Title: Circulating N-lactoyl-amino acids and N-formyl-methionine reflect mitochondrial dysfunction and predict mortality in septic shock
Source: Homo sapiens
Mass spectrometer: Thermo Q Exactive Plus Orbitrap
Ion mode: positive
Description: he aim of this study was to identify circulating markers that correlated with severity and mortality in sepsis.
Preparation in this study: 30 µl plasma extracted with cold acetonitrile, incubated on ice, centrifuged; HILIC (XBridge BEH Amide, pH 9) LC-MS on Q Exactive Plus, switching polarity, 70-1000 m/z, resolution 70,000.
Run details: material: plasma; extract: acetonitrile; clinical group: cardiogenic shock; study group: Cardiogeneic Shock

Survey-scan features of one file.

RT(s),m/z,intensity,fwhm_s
413,239.106,3.0e4,24
415,282.058,4.3e5,10
415,198.037,6.7e4,16
415,394.146,6.7e4,6
415,108.056,3.5e4,169
415,82.053,3.4e4,44
416,343.192,5.1e5,7
416,93.065,1.2e5,54
416,273.048,1.2e5,11
417,295.150,7.7e5,7
417,84.044,5.0e5,288
417,257.074,4.0e5,14
417,353.036,3.5e5,25
417,74.096,2.3e5,80
417,211.069,1.3e5,12
417,135.096,1.2e5,29
417,132.077,1.2e5,28
417,689.083,7.2e4,16
417,171.076,7.0e4,22
417,227.064,6.5e4,14
417,204.098,6.0e4,20
417,146.081,5.1e4,501
417,109.060,5.0e4,25
417,271.090,4.9e4,10
417,192.050,4.8e4,85
417,176.103,3.8e4,19
417,705.053,3.7e4,16
417,342.189,3.6e4,5
417,346.072,3.6e4,38
417,478.992,3.2e4,34
417,755.033,3.1e4,15
418,170.092,7.5e5,22
418,359.044,5.3e5,49
418,114.091,5.0e5,218
418,114.066,2.5e5,69
418,301.170,2.3e5,7
418,104.992,2.1e5,83
418,381.026,2.0e5,50
418,375.018,1.6e5,52
418,347.017,1.5e5,34
418,359.124,1.1e5,65
418,331.147,1.1e5,10
418,397.001,9.7e4,45
418,227.043,9.3e4,9
418,673.116,9.1e4,17
418,403.008,8.3e4,49
418,157.074,6.7e4,21
418,124.039,5.9e4,10
418,336.009,5.6e4,9
418,695.098,5.2e4,16
418,711.067,5.1e4,18
418,243.038,5.0e4,14
418,457.010,4.4e4,16
418,412.963,4.3e4,27
418,543.132,4.0e4,11
418,527.158,3.8e4,8
418,279.056,3.7e4,66
418,733.050,3.6e4,20
418,139.050,3.4e4,53
418,122.096,3.4e4,305
418,289.071,3.4e4,14
418,338.152,3.4e4,31
418,727.035,3.3e4,19
418,146.060,3.1e4,146
418,501.199,3.1e4,43
420,347.121,1.2e5,10
420,375.098,9.3e4,64
420,288.087,3.2e4,65
420,155.043,3.1e4,34
421,118.123,3.5e5,83
421,119.082,8.8e4,28
421,199.069,7.7e4,13
421,251.160,7.1e4,6
421,239.139,5.6e4,8
421,418.981,5.5e4,47
421,353.141,4.4e4,8
421,215.043,4.3e4,14
421,517.173,3.2e4,35
421,277.062,3.0e4,12
422,309.166,7.3e5,8
422,315.186,2.2e5,9
422,169.058,1.8e5,30
422,185.032,1.6e5,23
422,291.155,1.2e5,10
422,430.162,6.5e4,64
422,146.092,4.1e4,20
422,297.175,3.8e4,5
422,128.082,3.7e4,47
423,815.817,2.4e5,10
423,194.033,1.0e5,29
423,446.135,5.6e4,56
423,799.843,5.2e4,13
423,305.045,3.4e4,39
425,241.031,6.2e5,27
425,278.987,2.2e5,10
425,203.053,3.4e4,59
425,151.048,3.1e4,27
426,263.013,1.8e5,42
426,297.022,4.7e4,39
426,238.097,3.9e4,8
426,156.084,3.2e4,37
427,178.059,1.8e5,44
429,233.150,8.8e4,7
429,281.048,3.6e4,64
430,266.161,1.3e5,9
430,225.123,3.0e4,8
431,242.090,1.2e5,13
431,226.116,9.3e4,14
433,204.134,4.1e4,13
436,266.923,4.3e4,66
438,284.995,7.6e4,51
438,318.060,4.5e4,268
438,266.866,4.1e4,68
440,160.901,2.1e5,69
440,274.910,5.5e4,59
440,306.977,4.3e4,39
440,94.930,4.0e4,76
440,402.098,3.7e4,64
440,242.962,3.2e4,67
440,332.895,2.9e4,60
442,234.918,1.5e5,66
442,184.073,9.2e4,24
443,304.162,6.0e4,9
444,316.921,3.4e4,59
446,200.894,3.3e4,66
446,288.167,3.2e4,9
447,184.920,1.1e5,69
447,177.057,3.5e4,21
448,250.892,1.2e5,66
451,315.148,7.7e4,24
451,226.988,6.8e4,64
451,132.077,4.3e4,11
451,290.884,3.9e4,59
452,146.926,6.9e4,68
452,172.108,3.9e4,11
455,204.148,9.9e4,13
456,168.946,1.7e5,66
456,158.129,6.4e4,12
456,162.899,3.0e4,67
458,78.956,1.1e5,122
459,399.144,3.6e4,20
464,218.150,8.9e4,11
464,186.995,3.9e4,67
467,250.949,5.6e4,64
467,376.994,4.4e4,53
467,154.061,3.0e4,13
467,142.939,3.0e4,71
468,188.139,5.8e4,11
468,164.921,5.0e4,69
468,355.011,3.9e4,139
468,186.912,3.7e4,51
468,239.001,2.9e4,62
476,339.038,1.5e5,62
476,361.020,9.7e4,62
479,190.132,8.9e4,12
480,115.087,2.3e5,5
480,127.098,1.8e5,4
480,144.113,1.8e5,13
480,211.117,6.0e4,14
480,174.124,3.6e4,16
480,89.107,3.3e4,18
481,119.086,4.9e4,79
483,88.076,5.8e5,74
483,175.110,3.8e5,11
483,205.155,3.6e5,14
483,130.086,1.8e5,14
483,164.930,1.3e5,38
483,175.103,6.3e4,13
483,141.113,4.9e4,12
484,197.101,6.2e5,15
484,219.083,2.8e5,11
484,144.982,9.5e4,328
484,235.057,8.3e4,11
484,253.096,4.0e4,16
484,241.064,3.6e4,10
485,175.153,3.2e4,22
486,127.098,7.4e5,9
486,175.131,7.2e4,22
486,157.108,7.2e4,10
486,175.196,7.1e4,15
486,175.104,5.6e4,22
486,73.063,3.3e4,20
488,70.065,2.8e5,10
488,99.092,2.6e5,5
488,213.075,1.7e5,16
488,112.087,1.6e5,18
488,246.181,1.4e5,8
488,145.108,8.8e4,15
488,85.076,7.4e4,35
488,349.230,7.1e4,13
488,146.092,5.5e4,19
488,252.134,4.9e4,9
488,114.103,4.6e4,18
488,439.203,4.3e4,15
488,179.090,4.3e4,19
488,129.113,4.3e4,11
488,174.088,4.1e4,22
488,365.188,3.3e4,8
489,158.092,4.0e5,19
489,191.139,2.1e5,15
490,147.105,8.2e4,15
490,157.108,7.2e4,9
490,297.041,6.7e4,24
490,111.092,3.6e4,36
490,499.132,3.4e4,15
491,359.164,2.2e5,14
491,192.080,1.2e5,15
491,99.067,6.7e4,367
491,247.043,6.5e4,19
491,485.143,5.9e4,20
491,74.024,5.1e4,19
491,638.219,3.6e4,11
491,493.119,3.0e4,18
491,529.106,2.9e4,14
491,130.105,2.9e4,9
493,207.051,2.5e5,15
493,101.107,6.4e4,23
493,98.096,6.3e4,14
493,311.035,5.1e4,20
493,147.121,4.7e4,17
493,82.065,4.6e4,20
493,175.041,4.5e4,23
493,507.125,4.4e4,15
493,337.182,4.2e4,10
493,527.251,4.2e4,9
493,154.061,4.0e4,62
493,345.148,3.9e4,13
493,293.218,3.4e4,11
494,128.071,4.8e5,23
494,99.092,3.8e5,8
494,85.065,8.8e4,15
494,117.102,8.5e4,19
494,289.053,7.8e4,17
494,463.161,5.8e4,15
494,505.149,5.7e4,15
494,477.150,5.3e4,17
494,527.131,5.0e4,17
494,399.156,3.7e4,14
495,129.102,4.9e5,17
495,118.123,3.5e5,11
495,185.069,2.1e5,14
495,273.080,1.4e5,23
495,514.096,1.1e5,24
495,231.069,1.1e5,23
495,179.128,8.5e4,11
495,536.078,8.5e4,23
495,177.061,8.2e4,29
495,357.249,7.9e4,10
495,112.076,7.5e4,19
495,375.138,5.6e4,13
495,260.197,5.3e4,9
495,177.126,4.9e4,19
495,558.060,4.9e4,22
495,313.015,4.4e4,17
495,139.050,3.8e4,130
495,287.244,3.7e4,115
495,276.054,3.4e4,17
495,171.053,3.0e4,22
496,114.066,2.0e5,98
496,492.114,1.0e5,27
496,155.079,8.1e4,31
496,144.102,5.7e4,17
507,88.076,5.8e5,24
520,128.954,8.3e5,7
527,128.953,7.7e5,8
528,298.187,6.7e4,16
537,128.954,6.9e5,6
537,423.986,4.1e4,77
538,383.965,1.8e5,69
538,405.947,1.7e5,69
540,389.973,5.0e5,78
540,147.076,4.8e5,107
540,344.014,2.1e5,65
540,302.020,1.6e5,60
540,324.001,1.0e5,67
540,712.993,8.9e4,46
540,471.976,7.8e4,74
540,734.975,7.3e4,44
540,363.036,5.5e4,60
540,445.968,5.4e4,77
540,119.082,4.9e4,265
540,708.038,4.6e4,46
540,467.950,4.4e4,77
540,691.011,4.3e4,46
540,387.978,3.8e4,77
540,393.057,3.2e4,105
540,660.082,3.1e4,55
541,159.149,1.3e5,27
541,317.084,1.1e5,76
541,756.957,4.5e4,47
541,315.095,3.8e4,35
541,381.986,3.7e4,63
545,443.986,4.5e4,78
546,315.099,4.9e4,64
551,128.954,6.7e5,6
551,750.949,3.0e4,48
555,128.953,6.6e5,8
555,487.950,7.4e4,80
555,365.996,6.3e4,73
555,154.061,3.4e4,33
566,154.061,3.0e4,7
567,103.123,6.6e4,51
567,465.968,6.4e4,77
581,128.953,7.7e5,11
583,346.018,4.2e4,57
587,128.953,8.0e5,8
592,133.097,4.1e5,45
601,147.113,5.2e5,75
604,175.119,6.6e5,73
616,114.066,1.7e5,34
621,139.050,3.1e4,32
624,114.066,1.5e5,11
633,114.066,1.5e5,56
635,186.995,2.9e4,206
647,261.088,3.1e4,107
650,107.967,6.7e4,193
662,158.922,4.6e4,189
669,236.899,3.9e4,192
670,180.904,7.4e4,195
674,164.930,2.1e5,207
682,236.998,5.9e4,213
694,242.907,4.9e4,176
695,220.925,1.8e5,221
695,298.903,3.5e4,213
699,114.066,1.3e5,12
707,262.907,4.2e4,126
709,142.948,3.8e5,222
709,168.096,4.8e4,493
711,114.066,1.3e5,9
712,300.892,3.3e4,130
719,156.077,3.6e5,20
732,114.066,1.4e5,30
745,128.954,4.2e5,60
752,156.077,3.2e5,123
753,88.076,6.2e5,245
791,203.053,1.0e5,112
794,209.073,3.9e4,110
799,186.107,3.0e4,133
803,127.075,3.7e4,26
805,76.039,4.3e4,95
806,214.032,8.3e4,192
807,215.016,2.0e5,132
807,176.962,1.3e5,111
807,198.943,1.2e5,104
807,276.921,3.5e4,170
807,210.061,3.4e4,87
807,115.075,3.2e4,90
814,84.044,5.4e5,126
815,347.017,1.7e5,123
815,127.039,3.3e4,102
815,230.990,2.9e4,44
821,100.039,1.0e5,203
823,145.050,4.0e4,83
825,368.999,7.8e4,127
825,77.070,3.4e4,357
827,84.044,5.5e5,16
827,180.087,8.4e4,121
831,90.091,1.2e5,466
834,137.133,4.6e4,104
835,155.974,1.1e5,29
835,173.985,3.0e4,25
838,572.236,2.9e4,41
839,161.024,2.0e5,65
839,135.080,1.9e5,139
839,274.932,1.1e5,75
839,224.965,8.1e4,66
839,108.044,7.5e4,164
839,209.990,7.3e4,75
839,210.988,5.3e4,67
839,288.196,3.9e4,128
839,279.030,3.1e4,117
839,141.091,3.0e4,114
840,126.055,1.2e5,169
840,199.009,8.0e4,71
840,290.906,7.2e4,65
840,106.068,5.7e4,131
840,81.070,5.3e4,119
840,316.979,4.2e4,88
840,154.061,3.8e4,331
840,185.092,3.7e4,296
840,239.106,3.4e4,110
840,139.075,2.9e4,103
842,214.090,2.5e5,103
842,124.039,1.1e5,335
842,168.998,5.6e4,61
842,132.075,4.4e4,141
842,99.044,4.2e4,100
842,256.973,3.4e4,71
842,128.045,2.9e4,185
843,88.039,5.8e4,103
843,286.968,4.0e4,96
843,155.082,3.0e4,270
843,96.995,3.0e4,67
843,190.107,3.0e4,207
844,208.991,7.6e5,77
844,84.044,5.6e5,29
844,118.050,3.0e5,108
844,104.071,2.7e5,501
844,254.975,2.5e5,66
844,88.058,1.8e5,114
